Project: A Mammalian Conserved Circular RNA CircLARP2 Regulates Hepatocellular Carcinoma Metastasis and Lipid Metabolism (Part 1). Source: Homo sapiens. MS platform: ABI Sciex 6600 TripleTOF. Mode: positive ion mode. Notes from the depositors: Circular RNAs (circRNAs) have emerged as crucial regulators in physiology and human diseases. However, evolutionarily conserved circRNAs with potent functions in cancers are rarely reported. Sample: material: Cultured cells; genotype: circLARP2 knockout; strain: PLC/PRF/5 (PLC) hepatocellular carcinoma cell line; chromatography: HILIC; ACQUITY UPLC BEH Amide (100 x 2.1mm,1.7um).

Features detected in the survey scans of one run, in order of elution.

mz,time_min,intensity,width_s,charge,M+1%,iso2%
944.899,18.41,2.9e7,6,1,71,-
1076.013,18.41,2.0e7,4,1,83,37
922.874,18.41,1.3e7,4,1,61,17
243.210,18.41,1.3e7,5,1,21,-
257.226,18.41,1.2e7,5,1,24,-
287.273,18.41,1.1e7,5,1,22,-
901.855,18.41,9.6e6,5,1,61,27
259.241,18.41,9.2e6,5,1,28,-
229.195,18.41,7.8e6,5,1,17,-
201.163,18.41,6.9e6,5,1,17,-
273.257,18.41,6.9e6,5,1,29,-
203.179,18.41,6.4e6,5,1,19,-
247.241,18.41,5.6e6,3,1,21,-
217.195,18.41,5.3e6,5,-,-,-
313.288,18.41,3.7e6,6,-,-,-
261.257,18.41,3.7e6,5,-,-,-
368.339,18.41,3.5e6,9,-,-,-
707.668,18.41,3.5e6,4,1,60,-
255.210,18.41,3.3e6,4,-,-,-
299.273,18.41,3.3e6,4,-,-,-
245.226,18.41,3.2e6,5,-,-,-
535.508,18.41,3.0e6,7,-,-,-
327.304,18.41,2.4e6,5,-,-,-
737.694,18.41,2.3e6,5,1,54,-
301.288,18.41,1.9e6,12,-,-,-
221.226,18.41,1.8e6,5,-,-,-
776.726,18.42,1.4e7,5,1,58,-
1414.330,18.42,2.7e6,4,1,84,62
285.257,18.42,2.6e6,6,-,-,-
391.284,18.42,2.1e6,179,-,-,-
745.625,18.42,2.0e6,5,-,-,-
1105.915,18.42,1.9e6,5,-,-,-
537.523,18.43,2.5e7,6,1,43,9
1405.341,18.43,1.6e7,4,1,108,56
802.742,18.43,3.5e6,5,1,57,-
897.822,18.45,2.3e7,6,1,62,21
875.841,18.45,1.4e7,5,1,62,24
924.840,18.45,8.1e6,5,1,33,-
781.682,18.45,5.4e6,6,1,63,23
972.930,18.45,4.5e6,6,1,66,-
970.913,18.45,4.5e6,9,-,-,-
927.872,18.45,3.2e6,7,1,75,-
1410.294,18.45,3.2e6,3,1,86,-
913.797,18.45,3.0e6,5,1,58,-
698.679,18.45,2.5e6,4,-,-,-
1655.535,18.45,2.4e6,3,1,147,107
678.623,18.45,2.3e6,6,-,-,-
871.807,18.46,1.1e7,5,1,66,15
367.335,18.46,1.0e7,10,-,-,-
953.827,18.46,1.0e7,4,1,77,25
828.758,18.46,7.3e6,4,1,62,21
849.825,18.46,5.8e6,4,1,61,30
1379.329,18.46,2.6e6,3,1,101,-
1629.518,18.46,1.9e6,3,1,126,98
833.712,18.46,1.8e6,4,-,-,-
1085.020,18.46,4.2e6,4,1,69,-
1099.035,18.46,4.1e6,6,1,76,41
1019.896,18.48,2.8e7,6,1,64,27
922.855,18.48,2.1e7,5,1,69,-
687.627,18.48,2.1e7,7,1,54,-
383.366,18.48,9.3e6,7,1,34,-
675.604,18.48,4.8e6,5,1,64,-
1035.871,18.48,4.2e6,7,1,83,41
1069.989,18.48,3.3e6,5,-,-,-
677.618,18.48,3.2e6,5,-,-,-
741.673,18.48,3.0e6,6,1,40,-
1059.002,18.49,8.2e6,7,1,62,-
927.812,18.49,5.9e6,5,1,79,19
854.773,18.49,5.6e6,5,1,72,25
1066.972,18.49,4.6e6,7,1,64,-
217.107,18.49,2.4e6,193,-,-,-
997.927,18.49,2.4e6,9,1,73,-
1073.018,18.50,1.1e7,6,1,64,27
1009.854,18.50,9.5e6,6,1,63,30
381.351,18.50,6.3e6,7,1,26,-
1045.910,18.50,2.4e6,8,1,98,-
660.633,18.50,2.0e6,5,-,-,-
661.612,18.52,1.8e7,12,1,49,-
1047.001,18.52,8.5e6,6,1,74,22
983.838,18.52,7.0e6,6,1,64,27
1032.984,18.52,5.8e6,9,1,59,22
932.903,18.52,5.6e6,7,1,58,-
934.916,18.52,3.5e6,4,1,41,-
958.917,18.52,2.6e6,6,-,-,-
764.726,18.52,2.4e6,6,-,-,-
874.784,18.52,1.9e6,48,-,-,-
941.850,18.53,1.1e7,4,1,66,22
633.617,18.53,1.0e7,6,1,47,-
552.506,18.53,6.1e6,7,1,21,-
635.596,18.53,4.8e6,13,1,46,36
1241.019,18.53,3.7e6,6,1,115,46
738.710,18.53,2.7e6,5,-,-,-
659.631,18.53,2.0e6,6,-,-,-
1459.389,18.53,1.9e6,3,1,99,-
849.772,18.53,1.9e6,53,-,-,-
906.884,18.54,8.3e6,6,1,69,-
607.601,18.54,7.0e6,7,1,55,-
743.665,18.54,5.3e6,5,1,52,-
911.839,18.54,3.0e6,6,1,52,-
769.680,18.54,2.7e6,7,1,61,-
880.868,18.54,2.7e6,7,1,81,-
1028.956,18.56,2.4e7,6,1,76,62
1056.986,18.57,5.3e6,6,1,50,-
1054.973,18.57,3.4e6,5,1,70,-
1033.912,18.57,3.4e6,5,1,58,-
729.676,18.57,2.7e6,5,1,52,-
1007.896,18.58,9.1e6,5,1,72,24
383.330,18.58,2.1e6,174,-,-,-
1000.962,18.58,2.0e6,5,1,65,-
617.550,18.58,2.0e6,7,1,50,-
673.648,18.60,2.2e7,5,1,56,-
703.659,18.60,1.3e7,4,1,46,14
974.945,18.60,9.1e6,6,1,57,-
951.868,18.60,9.1e6,4,1,74,28
981.880,18.60,7.3e6,4,1,71,21
677.645,18.60,5.4e6,4,1,58,19
591.534,18.60,3.0e6,9,-,-,-
592.537,18.60,2.0e6,4,-,-,-
783.697,18.61,2.5e7,5,1,59,17
563.539,18.61,1.6e7,6,1,46,-
950.908,18.61,1.5e7,5,1,66,23
972.930,18.61,9.9e6,7,1,80,-
929.887,18.61,4.2e6,6,1,58,24
537.523,18.62,1.7e7,6,1,39,-
925.853,18.62,1.0e7,5,1,68,21
903.872,18.62,6.5e6,3,1,54,22
1518.387,18.62,4.5e6,5,1,116,68
1539.451,18.62,3.8e6,4,1,127,89
806.773,18.62,3.6e6,5,1,60,-
1513.436,18.63,3.0e7,4,1,118,72
565.555,18.63,1.3e7,6,1,43,-
1492.371,18.63,1.0e7,6,1,138,67
675.662,18.63,8.9e6,7,1,40,-
1130.059,18.63,7.4e6,4,1,94,34
761.716,18.63,4.5e6,7,1,62,20
1309.078,18.63,3.0e6,4,1,108,52
535.508,18.63,2.6e6,7,1,39,-
251.200,18.63,2.4e6,204,-,-,-
899.838,18.63,2.4e6,6,-,-,-
773.656,18.63,2.3e6,7,1,59,-
1281.050,18.64,2.7e7,5,1,104,45
677.620,18.64,2.2e7,5,1,51,13
650.594,18.64,1.6e7,7,-,-,-
257.226,18.64,1.5e7,6,1,24,-
287.273,18.64,1.4e7,6,1,27,-
894.883,18.64,1.3e7,5,1,70,26
259.242,18.64,1.2e7,6,1,21,-
1068.987,18.64,1.0e7,6,1,95,-
229.195,18.64,9.3e6,6,1,18,-
273.257,18.64,8.7e6,5,1,25,-
201.163,18.64,8.1e6,6,1,21,-
735.700,18.64,8.1e6,5,1,52,-
233.226,18.64,7.3e6,6,1,18,-
217.195,18.64,6.1e6,6,1,23,-
743.690,18.64,5.7e6,7,1,56,-
1470.395,18.64,5.1e6,6,1,118,68
1047.928,18.64,4.2e6,8,1,66,-
1264.023,18.64,3.1e6,6,1,101,38
368.339,18.64,3.0e6,8,-,-,-
269.211,18.64,2.6e6,180,-,-,-
895.680,18.64,2.2e6,4,1,68,-
1365.143,18.64,2.0e6,4,1,124,61
221.226,18.64,2.0e6,8,-,-,-
243.210,18.65,1.8e7,6,1,21,-
215.179,18.65,1.4e7,5,1,20,-
247.242,18.65,8.1e6,5,-,-,-
203.179,18.65,8.0e6,6,1,19,-
313.288,18.65,5.7e6,7,1,20,-
219.210,18.65,5.7e6,6,1,20,-
261.257,18.65,4.2e6,7,-,-,-
245.226,18.65,4.1e6,6,-,-,-
299.273,18.65,3.5e6,9,-,-,-
255.210,18.65,3.4e6,6,-,-,-
285.257,18.65,2.9e6,7,-,-,-
205.195,18.65,2.9e6,6,-,-,-
235.241,18.65,2.4e6,6,-,-,-
877.856,18.65,2.3e6,5,1,53,-
207.210,18.65,2.1e6,4,-,-,-
327.304,18.65,1.9e6,7,-,-,-
647.458,18.65,1.8e6,101,-,-,-
649.590,18.68,2.9e7,7,-,-,-
737.696,18.68,3.3e6,6,-,-,-
621.559,18.68,2.8e6,7,-,-,-
689.643,18.69,2.3e7,7,1,57,-
1021.912,18.69,2.3e7,6,1,71,23
651.606,18.69,2.1e7,6,1,40,12
1461.404,18.69,2.1e7,4,1,106,61
623.575,18.69,2.0e7,5,1,42,10
605.549,18.69,1.9e7,6,1,39,-
950.888,18.69,1.3e7,4,1,66,28
367.335,18.69,9.1e6,8,-,-,-
631.565,18.69,8.7e6,7,-,-,-
1101.050,18.69,5.0e6,5,1,76,28
1087.033,18.69,4.8e6,5,1,54,28
955.844,18.69,4.3e6,4,1,63,28
1466.356,18.69,4.1e6,4,1,118,72
1037.886,18.69,3.9e6,6,1,83,34
1435.389,18.69,3.3e6,4,-,-,-
960.936,18.69,3.3e6,6,1,96,-
687.663,18.69,2.0e6,5,1,49,-
995.896,18.70,2.7e7,5,1,74,25
663.628,18.70,1.2e7,12,1,52,13
579.534,18.70,8.4e6,6,1,37,-
661.648,18.70,8.3e6,6,1,50,15
1075.034,18.70,6.4e6,5,1,58,28
934.917,18.70,6.2e6,6,1,70,23
1011.869,18.70,5.7e6,4,1,57,32
1061.017,18.70,5.5e6,5,1,55,27
1436.392,18.70,4.8e6,3,1,43,-
726.711,18.70,3.9e6,4,1,54,-
924.872,18.70,2.3e6,5,-,-,-
998.946,18.70,1.9e6,14,1,93,-
969.880,18.72,7.3e6,5,1,68,21
1501.435,18.72,5.4e6,5,1,113,76
301.288,18.72,4.6e6,7,1,31,-
1506.387,18.72,2.3e6,4,1,110,64
381.351,18.73,1.8e7,4,1,31,-
1056.989,18.73,6.7e6,6,1,77,58
797.712,18.73,5.4e6,5,1,69,-
635.632,18.73,5.1e6,5,1,49,-
1475.419,18.73,4.0e6,4,1,116,59
792.757,18.73,2.6e6,6,1,59,-
1118.060,18.73,2.4e6,6,1,106,-
908.899,18.73,2.0e6,6,1,63,-
771.697,18.75,1.5e7,5,1,60,18
766.742,18.75,8.1e6,6,1,51,16
1035.927,18.75,2.5e6,5,1,74,-
1030.971,18.76,2.1e7,7,1,76,40
701.679,18.76,8.7e6,6,1,46,-
1516.455,18.76,4.8e6,4,-,-,-
1521.409,18.76,2.8e6,5,-,-,-
1004.955,18.78,2.2e7,5,1,71,27
974.946,18.78,1.8e7,6,1,69,-
978.938,18.78,6.3e6,5,1,59,22
1000.962,18.78,4.2e6,7,1,85,-
1009.911,18.78,2.6e6,5,1,71,-
979.899,18.79,4.6e6,5,1,82,28
1002.978,18.79,4.4e6,6,1,66,-
969.859,18.79,2.3e6,4,1,62,-
563.539,18.81,1.5e7,7,1,47,-
976.959,18.81,1.3e7,5,1,54,-
953.885,18.81,1.3e7,5,1,75,22
565.555,18.81,8.4e6,6,1,43,9
931.904,18.81,4.8e6,5,1,57,19
1097.019,18.81,3.9e6,5,1,87,-
1263.185,18.81,3.7e6,5,1,106,47
1075.959,18.81,2.3e6,5,1,80,25
1529.465,18.81,2.2e6,6,1,101,-
1071.003,18.82,2.3e7,5,1,79,51
922.914,18.82,2.0e7,4,1,64,24
537.523,18.82,1.6e7,5,1,39,9
927.869,18.82,7.3e6,4,1,62,19
905.888,18.82,2.8e6,4,1,70,-
1504.452,18.82,1.9e6,11,1,67,-
649.591,18.84,1.5e7,6,1,52,-
1049.943,18.84,6.6e6,5,1,73,28
705.651,18.84,5.4e6,5,1,68,16
677.620,18.84,3.8e6,6,1,54,-
659.596,18.84,2.1e6,7,1,53,-
1548.433,18.85,7.2e6,4,1,142,83
745.706,18.85,5.8e6,6,1,58,20
1023.927,18.85,5.5e6,6,1,70,23
621.559,18.85,3.8e6,5,1,37,-
633.581,18.85,2.9e6,7,-,-,-
806.773,18.85,2.3e6,5,1,65,-
1132.075,18.87,1.9e7,5,1,85,38
623.575,18.87,7.9e6,6,1,47,9
808.789,18.87,6.5e6,4,1,66,20
719.689,18.87,5.8e6,6,1,49,15
763.731,18.87,5.3e6,6,1,59,19
978.918,18.87,4.9e6,4,1,71,22
689.679,18.87,3.6e6,5,1,53,-
962.950,18.87,3.6e6,6,1,55,32
1526.452,18.87,2.9e6,5,1,129,67
801.686,18.87,2.9e6,6,1,74,24
679.636,18.87,2.5e6,6,1,48,-
1103.066,18.87,2.0e6,4,1,54,-
992.956,18.88,2.2e7,5,1,70,24
201.163,18.88,3.9e6,7,1,19,-
245.226,18.88,2.3e6,7,-,-,-
1085.021,18.88,2.1e6,6,1,66,-
243.210,18.89,8.9e6,7,1,20,-
257.226,18.89,8.6e6,7,1,17,-
287.273,18.89,7.7e6,7,1,23,-
215.179,18.89,6.9e6,7,1,17,-
259.241,18.89,6.4e6,7,1,21,-
1522.417,18.89,5.6e6,4,1,130,72
229.195,18.89,4.7e6,7,1,18,-
273.257,18.89,4.7e6,6,1,21,-
203.179,18.89,4.1e6,7,1,19,-
233.226,18.89,4.0e6,6,1,18,-
219.210,18.89,3.5e6,7,-,-,-
217.195,18.89,3.1e6,7,1,20,-
1500.439,18.89,2.5e6,5,1,125,87
261.257,18.89,2.2e6,4,1,25,-
1059.002,18.91,4.7e6,6,1,86,40
663.664,18.91,4.3e6,5,1,48,-
247.241,18.91,4.3e6,7,-,-,-
737.692,18.91,3.7e6,6,1,50,14
936.931,18.91,2.6e6,6,1,69,-
754.742,18.92,1.6e7,5,1,57,18
759.697,18.92,7.7e6,6,1,58,18
1496.404,18.92,5.8e6,6,1,131,69
1032.987,18.92,5.2e6,4,1,78,38
1474.423,18.92,3.8e6,5,1,134,70
313.288,18.92,3.4e6,8,1,32,-
1106.059,18.92,2.8e6,5,1,94,34
301.288,18.94,5.7e6,6,1,21,-
1531.482,18.94,5.6e6,6,1,130,71
794.773,18.94,4.6e6,6,1,50,22
1146.091,18.94,2.1e6,5,1,91,-
1028.993,18.94,1.8e6,5,1,63,-
799.727,18.95,6.2e6,6,1,66,23
1002.977,18.95,4.7e6,6,1,82,-
1536.435,18.95,2.1e6,5,1,100,52
976.961,18.97,1.5e7,6,1,73,-
703.695,18.97,1.3e7,6,1,51,16
1099.035,18.97,8.2e6,6,1,84,52
981.917,18.97,4.6e6,6,1,71,25
1004.991,18.97,3.9e6,7,1,63,-
1505.467,18.97,2.2e6,6,1,117,62
565.555,18.98,6.6e6,8,1,43,9
677.679,19.00,2.4e7,6,1,51,14
1073.019,19.00,2.1e7,6,1,76,36
950.946,19.00,1.3e7,6,1,64,24
649.591,19.00,1.3e7,7,1,52,-
1331.248,19.00,1.1e7,6,1,108,56
1032.967,19.00,9.4e6,5,1,76,30
733.684,19.00,8.0e6,6,1,54,19
955.901,19.00,5.4e6,6,1,64,24
1037.922,19.00,2.2e6,6,1,72,27
1077.975,19.00,2.2e6,6,1,83,35
933.919,19.00,2.0e6,5,1,54,-
1047.003,19.01,1.8e7,6,1,74,31
1051.959,19.01,1.9e6,6,1,74,26
623.575,19.03,4.8e6,7,1,46,10
1020.986,19.03,4.5e6,6,1,74,27
1006.950,19.03,3.3e6,5,1,79,31
813.744,19.07,3.9e6,5,1,65,19
1087.035,19.07,2.0e6,6,1,94,45
1573.530,19.08,3.0e6,5,1,114,75
808.789,19.08,2.7e6,6,1,64,-
1061.019,19.08,2.1e6,4,1,74,31
1547.515,19.12,1.5e7,4,1,117,71
782.773,19.12,5.9e6,4,1,51,19
787.729,19.12,5.8e6,6,1,61,17
1552.468,19.12,4.8e6,6,1,123,78
243.210,19.12,2.2e6,5,-,-,-
1127.066,19.12,2.1e6,6,1,81,65
1101.050,19.14,9.3e6,5,1,81,41
1004.993,19.14,2.6e6,6,1,72,-
705.711,19.15,5.9e6,5,1,55,12
383.366,19.15,3.8e6,6,-,-,-
978.977,19.15,3.4e6,5,1,71,22
761.715,19.15,2.1e6,5,1,54,18
1075.035,19.17,8.5e6,5,1,76,36
1399.311,19.17,8.2e6,5,1,109,60
1060.998,19.17,3.0e6,4,1,79,34
1049.018,19.19,2.2e6,5,1,81,30
1034.983,19.21,2.0e6,6,1,74,32
1103.067,19.31,3.3e6,5,1,75,37
1101.008,19.38,5.3e6,5,1,77,34
226.951,21.23,7.7e6,21,1,4,-
430.913,21.23,3.7e6,17,-,-,-
362.926,21.23,2.2e6,19,-,-,-
498.901,21.25,1.9e6,16,1,7,-
